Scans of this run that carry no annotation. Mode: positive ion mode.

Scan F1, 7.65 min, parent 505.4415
1. 281.2116 ... 157
2. 263.1989 ... 231
3. 255.2210 ... 141
4. 254.2183 ... 434
5. 253.2151 ... 1000
6. 235.2056 ... 535
7. 217.1940 ... 370
8. 165.1248 ... 165
9. 151.1131 ... 192
10. 139.1121 ... 141
11. 133.0996 ... 147
12. 125.1321 ... 226
13. 121.0988 ... 146
14. 109.1001 ... 147

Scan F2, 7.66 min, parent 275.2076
1. 273.1682 ... 754
2. 273.0930 ... 667
3. 257.1918 ... 544
4. 255.2140 ... 544
5. 243.9111 ... 88
6. 201.1606 ... 614
7. 184.8923 ... 1000
8. 183.0947 ... 631
9. 150.1335 ... 877
10. 140.1034 ... 561
11. 122.9406 ... 824

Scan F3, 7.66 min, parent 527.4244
1. 398.8055 ... 47
2. 392.2878 ... 79
3. 359.3081 ... 60
4. 310.1342 ... 45
5. 287.1945 ... 250
6. 281.1642 ... 46
7. 277.2210 ... 63
8. 276.2032 ... 204
9. 275.1995 ... 1000
10. 263.1963 ... 109
11. 214.1131 ... 45
12. 212.0538 ... 48
13. 177.1133 ... 45
14. 149.0068 ... 63

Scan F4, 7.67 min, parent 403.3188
1. 388.1410 ... 114
2. 382.7462 ... 68
3. 317.9089 ... 68
4. 316.1340 ... 37
5. 294.8119 ... 57
6. 292.1769 ... 84
7. 270.1079 ... 59
8. 265.9642 ... 80
9. 172.1437 ... 222
10. 171.1376 ... 1000
11. 170.7888 ... 46

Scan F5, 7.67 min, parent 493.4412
1. 426.2930 ... 392
2. 425.2881 ... 1000
3. 423.8265 ... 289
4. 254.2145 ... 464
5. 253.2176 ... 907
6. 241.2160 ... 680
7. 236.2070 ... 289
8. 235.2020 ... 340
9. 224.2104 ... 299
10. 223.2057 ... 505
11. 217.1949 ... 402
12. 205.1953 ... 273
13. 167.1471 ... 268
14. 109.0968 ... 263

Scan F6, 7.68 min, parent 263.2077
1. 261.2759 ... 185
2. 261.2534 ... 57
3. 261.1286 ... 1000
4. 261.0862 ... 223
5. 261.0540 ... 274
6. 236.1637 ... 268
7. 207.8067 ... 64
8. 201.0783 ... 268
9. 151.0928 ... 293
10. 139.0382 ... 242
11. 138.9397 ... 38

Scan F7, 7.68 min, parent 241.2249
1. 223.2026 ... 927
2. 205.1906 ... 446
3. 181.1662 ... 518
4. 171.1371 ... 464
5. 169.0791 ... 536
6. 167.1447 ... 436
7. 163.1424 ... 455
8. 153.1234 ... 473
9. 149.1394 ... 1000
10. 136.1185 ... 473
11. 135.1174 ... 527
12. 123.1134 ... 900
13. 121.0974 ... 446
14. 95.0912 ... 482

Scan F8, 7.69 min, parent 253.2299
1. 235.2076 ... 582
2. 219.2058 ... 458
3. 217.1964 ... 1000
4. 193.1891 ... 314
5. 193.1559 ... 588
6. 175.1455 ... 320
7. 171.1345 ... 386
8. 153.1322 ... 340
9. 139.1055 ... 327
10. 135.1128 ... 307
11. 132.0999 ... 373
12. 106.0710 ... 314
13. 95.0815 ... 320
14. 91.0543 ... 373

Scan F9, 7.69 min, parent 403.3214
1. 401.2561 ... 1000
2. 401.2244 ... 449
3. 389.8040 ... 377
4. 365.2381 ... 367
5. 362.1075 ... 326
6. 361.1843 ... 418
7. 332.9363 ... 357
8. 309.2300 ... 490
9. 291.1534 ... 398
10. 171.1387 ... 714
11. 153.0854 ... 316
12. 149.0186 ... 367

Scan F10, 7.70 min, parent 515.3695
1. 513.5964 ... 404
2. 513.4161 ... 461
3. 513.3102 ... 1000
4. 474.1041 ... 634
5. 320.9168 ... 538
6. 287.0698 ... 577
7. 275.1920 ... 769
8. 270.1989 ... 807
9. 269.9210 ... 654
10. 269.1897 ... 980
11. 265.9637 ... 846
12. 249.2158 ... 712
13. 226.9504 ... 826
14. 217.9585 ... 577

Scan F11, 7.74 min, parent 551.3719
1. 548.3079 ... 839
2. 537.0085 ... 1000
3. 535.4788 ... 625
4. 495.2611 ... 875
5. 489.8779 ... 553
6. 467.1328 ... 696
7. 466.3634 ... 589
8. 397.2247 ... 964
9. 320.8384 ... 821
10. 288.1971 ... 839
11. 270.9746 ... 678
12. 226.9568 ... 785
13. 199.0968 ... 785
14. 169.9574 ... 767

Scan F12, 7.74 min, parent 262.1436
1. 262.1451 ... 1000
2. 260.1964 ... 467
3. 203.1774 ... 742
4. 197.0777 ... 919

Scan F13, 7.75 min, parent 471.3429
1. 469.4028 ... 939
2. 469.3909 ... 449
3. 469.0398 ... 265
4. 429.2335 ... 490
5. 409.2350 ... 796
6. 404.8553 ... 1000
7. 333.9427 ... 714
8. 289.9052 ... 714
9. 230.1781 ... 245
10. 218.2582 ... 224

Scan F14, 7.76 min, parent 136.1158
1. 134.1523 ... 81
2. 134.0926 ... 316
3. 134.0760 ... 529
4. 121.0881 ... 1000
5. 118.0652 ... 272
6. 115.9622 ... 265
7. 107.0745 ... 382
8. 106.0607 ... 279

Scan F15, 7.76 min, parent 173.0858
1. 171.0928 ... 1000
2. 146.0939 ... 809
3. 114.9787 ... 723
4. 103.0495 ... 829
5. 99.9503 ... 829

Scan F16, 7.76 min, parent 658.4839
1. 656.6890 ... 562
2. 651.3917 ... 1000
3. 612.1658 ... 487
4. 591.2471 ... 500
5. 590.8892 ... 512
6. 581.9174 ... 587
7. 438.8675 ... 550
8. 414.7844 ... 675
9. 317.1636 ... 550
10. 272.0795 ... 525
11. 242.0774 ... 612
12. 226.9539 ... 663
13. 128.9491 ... 550
14. 124.0814 ... 675

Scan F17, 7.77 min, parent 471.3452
1. 469.3850 ... 260
2. 469.3117 ... 640
3. 469.2729 ... 380
4. 468.3509 ... 460
5. 457.3963 ... 540
6. 442.8493 ... 860
7. 416.1353 ... 600
8. 415.2428 ... 640
9. 357.8795 ... 600
10. 336.9313 ... 440
11. 289.0557 ... 1000
12. 270.9715 ... 700

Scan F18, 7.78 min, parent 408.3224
1. 406.2782 ... 208
2. 364.3110 ... 199
3. 362.3016 ... 177
4. 347.2541 ... 177
5. 270.9824 ... 253
6. 267.1788 ... 199
7. 266.1737 ... 303
8. 250.2032 ... 177
9. 250.1772 ... 475
10. 236.1674 ... 204
11. 221.1729 ... 1000
12. 206.1551 ... 226
13. 179.1339 ... 195
14. 153.0683 ... 231

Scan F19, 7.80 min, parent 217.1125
1. 215.1187 ... 763
2. 215.0953 ... 842
3. 145.0810 ... 1000

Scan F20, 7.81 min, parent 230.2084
1. 228.1484 ... 586
2. 217.2368 ... 1000
3. 201.1577 ... 620
4. 198.8642 ... 483
5. 187.1583 ... 586
6. 187.0930 ... 603
7. 186.9787 ... 672
8. 161.1284 ... 982
9. 135.1107 ... 707
10. 126.9619 ... 724
11. 93.0687 ... 758

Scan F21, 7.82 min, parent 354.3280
1. 336.3294 ... 478
2. 332.3092 ... 381
3. 331.3019 ... 1000
4. 330.2087 ... 467
5. 317.0651 ... 381
6. 313.2923 ... 337
7. 312.2015 ... 402
8. 311.2951 ... 511
9. 295.9849 ... 718
10. 288.9242 ... 446
11. 217.0786 ... 522
12. 209.1143 ... 413
13. 169.1441 ... 522
14. 85.0431 ... 413

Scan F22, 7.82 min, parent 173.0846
1. 171.2025 ... 875
2. 170.9553 ... 1000
3. 163.9698 ... 417
4. 155.1038 ... 417

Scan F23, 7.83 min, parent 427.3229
1. 425.3741 ... 109
2. 425.3625 ... 61
3. 425.3495 ... 131
4. 425.2844 ... 1000
5. 424.2158 ... 64
6. 424.1133 ... 83
7. 413.2226 ... 154
8. 384.9371 ... 103
9. 368.3409 ... 103
10. 266.1459 ... 90
11. 252.0735 ... 141
12. 243.0758 ... 173
13. 226.9513 ... 340
14. 158.9712 ... 170

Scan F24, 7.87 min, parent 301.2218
1. 299.1805 ... 374
2. 299.1079 ... 1000
3. 291.0487 ... 318
4. 276.2644 ... 318
5. 258.2556 ... 458
6. 245.1463 ... 327
7. 239.2381 ... 336
8. 237.1896 ... 309
9. 233.1527 ... 299
10. 231.0579 ... 383
11. 215.0691 ... 608
12. 198.0513 ... 411
13. 171.0307 ... 355
14. 167.1419 ... 187

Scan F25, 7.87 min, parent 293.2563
1. 275.2731 ... 268
2. 274.2209 ... 756
3. 273.2136 ... 390
4. 218.1293 ... 41
5. 161.1470 ... 423
6. 161.0653 ... 350
7. 160.1306 ... 1000
8. 158.9611 ... 455
9. 149.0213 ... 553
10. 142.1222 ... 358
11. 140.1034 ... 228
12. 135.1200 ... 98
13. 122.0552 ... 341
14. 118.0438 ... 309

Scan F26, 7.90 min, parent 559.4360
1. 557.7432 ... 196
2. 557.4331 ... 875
3. 555.9026 ... 375
4. 554.5898 ... 518
5. 449.2332 ... 500
6. 423.9206 ... 679
7. 421.9032 ... 589
8. 303.2069 ... 321
9. 301.2068 ... 1000
10. 270.9882 ... 946
11. 231.0065 ... 661
12. 173.0979 ... 821
13. 134.9997 ... 393

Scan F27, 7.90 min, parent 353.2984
1. 351.2941 ... 429
2. 332.3043 ... 304
3. 331.3014 ... 1000
4. 329.2042 ... 295
5. 314.1875 ... 455
6. 313.2883 ... 509
7. 313.1690 ... 295
8. 311.1909 ... 902
9. 311.1300 ... 366
10. 279.2788 ... 366
11. 270.9849 ... 366
12. 269.1831 ... 339
13. 219.8991 ... 304
14. 99.0652 ... 321

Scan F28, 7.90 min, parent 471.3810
1. 469.3827 ... 636
2. 418.4771 ... 182
3. 332.9551 ... 563
4. 265.9608 ... 1000
5. 226.9537 ... 600
6. 186.9488 ... 655
7. 150.0091 ... 655

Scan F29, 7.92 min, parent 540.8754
1. 539.3264 ... 458
2. 538.7997 ... 439
3. 537.8902 ... 421
4. 503.2243 ... 523
5. 481.2628 ... 337
6. 472.9053 ... 1000
7. 447.9349 ... 402
8. 406.9405 ... 337
9. 404.9120 ... 392
10. 401.9345 ... 645
11. 296.1901 ... 374
12. 200.9431 ... 458
13. 184.8948 ... 430
14. 135.0043 ... 570

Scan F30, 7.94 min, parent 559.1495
1. 529.3682 ... 882
2. 499.0993 ... 823
3. 493.2929 ... 980
4. 491.9239 ... 804
5. 446.8405 ... 823
6. 313.1863 ... 941
7. 282.2759 ... 745
8. 269.9571 ... 843
9. 267.1561 ... 843
10. 239.0993 ... 921
11. 226.9542 ... 1000
12. 217.0841 ... 804
13. 216.9200 ... 941
14. 177.1131 ... 823

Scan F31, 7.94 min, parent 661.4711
1. 659.3899 ... 313
2. 659.3466 ... 325
3. 658.9536 ... 534
4. 658.4617 ... 1000
5. 658.0723 ... 288
6. 619.0831 ... 460
7. 554.8330 ... 245
8. 525.2833 ... 245
9. 392.9299 ... 252
10. 391.3145 ... 295
11. 374.8957 ... 301
12. 256.9618 ... 276
13. 213.0340 ... 301
14. 172.0730 ... 252

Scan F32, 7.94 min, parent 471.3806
1. 469.3847 ... 810
2. 469.2299 ... 880
3. 468.9756 ... 604
4. 468.7990 ... 569
5. 466.4883 ... 587
6. 464.3935 ... 587
7. 446.0165 ... 949
8. 403.1000 ... 724
9. 377.2495 ... 690
10. 275.1077 ... 1000
11. 270.9781 ... 638
12. 221.0275 ... 552
13. 128.1461 ... 587
14. 123.0419 ... 759

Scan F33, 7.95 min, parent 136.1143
1. 136.1107 ... 1000
2. 134.0780 ... 178
3. 122.9934 ... 82
4. 122.0909 ... 116
5. 121.0863 ... 349
6. 120.0782 ... 100
7. 118.0653 ... 105
8. 108.0745 ... 116
9. 96.0776 ... 96
10. 94.0599 ... 75

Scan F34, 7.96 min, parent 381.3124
1. 379.1804 ... 810
2. 378.3207 ... 667
3. 314.8470 ... 1000
4. 313.1933 ... 786
5. 231.0455 ... 976
6. 226.9565 ... 762

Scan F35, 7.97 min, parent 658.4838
1. 655.9199 ... 693
2. 655.4155 ... 546
3. 651.5447 ... 787
4. 646.5869 ... 760
5. 608.8527 ... 480
6. 593.8196 ... 467
7. 582.3164 ... 480
8. 543.3445 ... 467
9. 413.2544 ... 533
10. 367.0659 ... 627
11. 313.2004 ... 480
12. 299.1152 ... 520
13. 226.9505 ... 1000
14. 123.0397 ... 773

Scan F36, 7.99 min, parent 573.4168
1. 571.4277 ... 765
2. 571.3937 ... 912
3. 557.3340 ... 897
4. 540.8660 ... 691
5. 540.3525 ... 544
6. 508.2403 ... 794
7. 441.3433 ... 1000
8. 441.2973 ... 632
9. 415.3159 ... 617
10. 368.9211 ... 706
11. 363.9429 ... 765
12. 308.9540 ... 662
13. 265.9639 ... 662
14. 253.1865 ... 632

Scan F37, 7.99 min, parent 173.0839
1. 171.1373 ... 543
2. 171.0956 ... 525
3. 159.1140 ... 763
4. 153.9584 ... 898
5. 145.0881 ... 441
6. 143.9734 ... 1000
7. 142.9414 ... 610

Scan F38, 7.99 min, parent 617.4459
1. 615.2671 ... 618
2. 615.1317 ... 764
3. 614.3359 ... 1000
4. 594.5037 ... 515
5. 585.3695 ... 485
6. 552.1741 ... 720
7. 547.2802 ... 500
8. 457.8476 ... 544
9. 375.2271 ... 426
10. 352.7973 ... 500
11. 299.1045 ... 559
12. 268.9642 ... 456
13. 265.9671 ... 500
14. 226.9446 ... 853

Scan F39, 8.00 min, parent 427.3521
1. 425.3348 ... 366
2. 425.2824 ... 1000
3. 423.7359 ... 168
4. 389.1605 ... 307
5. 386.2612 ... 346
6. 367.3959 ... 49
7. 311.2947 ... 624
8. 297.2800 ... 376
9. 294.9380 ... 376
10. 288.9273 ... 465
11. 226.9626 ... 644
12. 215.0456 ... 426
13. 130.0021 ... 267
14. 103.0517 ... 584

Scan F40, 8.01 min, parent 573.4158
1. 571.8344 ... 582
2. 571.4205 ... 537
3. 571.3824 ... 478
4. 570.3139 ... 627
5. 540.3518 ... 597
6. 529.4874 ... 597
7. 512.8533 ... 567
8. 371.9121 ... 507
9. 314.2402 ... 582
10. 312.2047 ... 448
11. 243.0942 ... 463
12. 232.9004 ... 762
13. 226.9596 ... 1000
14. 212.9208 ... 478

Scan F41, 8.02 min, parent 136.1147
1. 136.1120 ... 1000
2. 134.1295 ... 26
3. 134.1133 ... 55
4. 134.0924 ... 351
5. 122.0793 ... 88
6. 121.0898 ... 308
7. 120.9957 ... 127
8. 120.0607 ... 146
9. 119.9582 ... 198
10. 107.0714 ... 188

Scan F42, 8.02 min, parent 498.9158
1. 497.3850 ... 474
2. 497.3231 ... 495
3. 497.2309 ... 579
4. 496.3161 ... 379
5. 478.3208 ... 505
6. 476.3993 ... 474
7. 463.2725 ... 411
8. 431.9427 ... 600
9. 430.9169 ... 400
10. 362.9529 ... 463
11. 362.9205 ... 389
12. 294.9312 ... 453
13. 226.9557 ... 463
14. 158.9617 ... 1000

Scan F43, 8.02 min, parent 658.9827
1. 657.3580 ... 739
2. 655.9406 ... 682
3. 655.3445 ... 783
4. 651.5348 ... 1000
5. 641.7189 ... 652
6. 624.3871 ... 783
7. 615.5140 ... 682
8. 603.6890 ... 739
9. 371.3674 ... 754
10. 302.2205 ... 739
11. 296.9919 ... 798
12. 267.2668 ... 638
13. 184.9814 ... 710
14. 135.0020 ... 710

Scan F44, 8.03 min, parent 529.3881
1. 527.4127 ... 1000
2. 527.3472 ... 746
3. 527.2874 ... 627
4. 525.8126 ... 644
5. 430.9424 ... 814
6. 323.9290 ... 814
7. 315.1438 ... 661
8. 268.9610 ... 593
9. 265.9639 ... 831
10. 255.1819 ... 678
11. 226.9518 ... 695
12. 198.9623 ... 593
13. 190.0576 ... 746
14. 173.0794 ... 712

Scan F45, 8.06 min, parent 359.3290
1. 342.3075 ... 159
2. 341.3045 ... 1000
3. 286.2799 ... 100
4. 285.2766 ... 167
5. 268.2693 ... 120
6. 267.2692 ... 837
7. 226.9430 ... 154
8. 158.9634 ... 130
9. 155.1815 ... 107
10. 138.1386 ... 143
11. 137.1290 ... 94
12. 123.1138 ... 120
13. 113.1236 ... 133
14. 95.0874 ... 130

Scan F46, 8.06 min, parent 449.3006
1. 449.2960 ... 79
2. 447.2822 ... 69
3. 407.2975 ... 74
4. 403.2748 ... 63
5. 383.3229 ... 74
6. 383.2977 ... 69
7. 382.3015 ... 314
8. 381.9558 ... 56
9. 381.2982 ... 1000
10. 381.1552 ... 71
11. 309.2338 ... 115
12. 243.9418 ... 72
13. 224.8809 ... 69
14. 173.0767 ... 74

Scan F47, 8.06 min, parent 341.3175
1. 339.8119 ... 183
2. 339.2253 ... 733
3. 322.7339 ... 916
4. 312.8976 ... 1000
5. 303.2274 ... 683
6. 301.2349 ... 850
7. 300.2032 ... 650
8. 285.2792 ... 617

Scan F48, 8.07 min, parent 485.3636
1. 471.3745 ... 829
2. 447.2106 ... 659
3. 445.2687 ... 878
4. 443.1270 ... 854
5. 441.1300 ... 659
6. 425.2034 ... 683
7. 415.2793 ... 829
8. 364.2541 ... 780
9. 359.0285 ... 683
10. 341.3284 ... 951
11. 323.2274 ... 976
12. 287.1981 ... 854
13. 209.0334 ... 951
14. 129.9884 ... 1000

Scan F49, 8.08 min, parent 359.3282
1. 343.3091 ... 136
2. 342.3079 ... 462
3. 341.3726 ... 134
4. 341.3052 ... 1000
5. 341.0675 ... 107
6. 285.2720 ... 141
7. 268.2697 ... 109
8. 267.2675 ... 719
9. 226.9625 ... 100
10. 179.1792 ... 103
11. 153.1643 ... 100
12. 123.1148 ... 221
13. 109.0981 ... 199
14. 97.1082 ... 103

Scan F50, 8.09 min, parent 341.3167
1. 339.2879 ... 750
2. 339.2473 ... 1000
3. 267.2732 ... 812

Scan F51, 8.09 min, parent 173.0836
1. 171.1711 ... 880
2. 159.0939 ... 1000
3. 155.9622 ... 800
4. 146.1253 ... 960
5. 146.0941 ... 740
6. 131.1070 ... 800
7. 114.9468 ... 800

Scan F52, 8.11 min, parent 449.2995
1. 447.2443 ... 51
2. 447.2148 ... 188
3. 431.0745 ... 107
4. 404.2874 ... 256
5. 382.7418 ... 73
6. 382.3027 ... 615
7. 381.4495 ... 85
8. 381.2939 ... 1000
9. 379.9092 ... 145
10. 366.8411 ... 184
11. 312.1308 ... 141
12. 243.9347 ... 162
13. 226.9493 ... 239
14. 207.0274 ... 141

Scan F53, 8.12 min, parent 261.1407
1. 259.2281 ... 862
2. 259.0818 ... 672
3. 243.1686 ... 793
4. 230.1451 ... 517
5. 217.1457 ... 1000
6. 206.0894 ... 724
7. 131.0033 ... 931

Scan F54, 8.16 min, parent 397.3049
1. 395.3242 ... 576
2. 329.2368 ... 627
3. 315.1406 ... 356
4. 311.9238 ... 559
5. 267.0979 ... 796
6. 260.9228 ... 593
7. 253.0687 ... 966
8. 252.0703 ... 474
9. 239.0965 ... 491
10. 226.9508 ... 678
11. 226.0704 ... 593
12. 213.1446 ... 1000
13. 150.0238 ... 746
14. 138.0922 ... 678

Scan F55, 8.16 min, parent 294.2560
1. 292.2381 ... 290
2. 275.2137 ... 191
3. 253.0348 ... 284
4. 226.9499 ... 476
5. 179.0650 ... 191
6. 161.1260 ... 306
7. 160.1316 ... 1000
8. 158.9670 ... 235
9. 154.1215 ... 87
10. 153.9684 ... 93
11. 142.1217 ... 251

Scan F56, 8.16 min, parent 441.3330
1. 439.7526 ... 255
2. 439.2307 ... 928
3. 439.1903 ... 436
4. 406.2507 ... 1000
5. 399.0995 ... 673
6. 342.9078 ... 873
7. 305.1504 ... 473
8. 247.1630 ... 182
9. 226.9508 ... 800
10. 116.0525 ... 728

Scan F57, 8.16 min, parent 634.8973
1. 633.3613 ... 522
2. 633.1208 ... 922
3. 628.3816 ... 777
4. 616.5071 ... 767
5. 600.8866 ... 567
6. 447.9100 ... 567
7. 430.9165 ... 656
8. 362.9246 ... 666
9. 333.2057 ... 489
10. 283.2567 ... 489
11. 226.9499 ... 1000
12. 158.9701 ... 522
13. 157.0427 ... 511
14. 93.0649 ... 578

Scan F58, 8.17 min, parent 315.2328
1. 313.2130 ... 1000
2. 272.2672 ... 574
3. 223.0647 ... 968
4. 107.0057 ... 771

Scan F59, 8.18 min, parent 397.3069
1. 395.4035 ... 873
2. 395.2136 ... 508
3. 354.2719 ... 413
4. 324.2805 ... 1000
5. 319.2550 ... 730
6. 315.1689 ... 460
7. 268.0982 ... 683
8. 249.0342 ... 508
9. 248.3031 ... 143
10. 235.0617 ... 698
11. 149.0157 ... 810
12. 122.0575 ... 762

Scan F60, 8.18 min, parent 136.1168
1. 134.0951 ... 543
2. 134.0794 ... 395
3. 134.0305 ... 136
4. 133.1497 ... 99
5. 121.0865 ... 1000
6. 116.9632 ... 555
7. 115.9668 ... 852
8. 107.0694 ... 642
9. 106.0630 ... 790
10. 101.9498 ... 481
11. 93.0553 ... 358
12. 90.8667 ... 877

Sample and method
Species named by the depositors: Homo sapiens
MS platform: maXis
Title: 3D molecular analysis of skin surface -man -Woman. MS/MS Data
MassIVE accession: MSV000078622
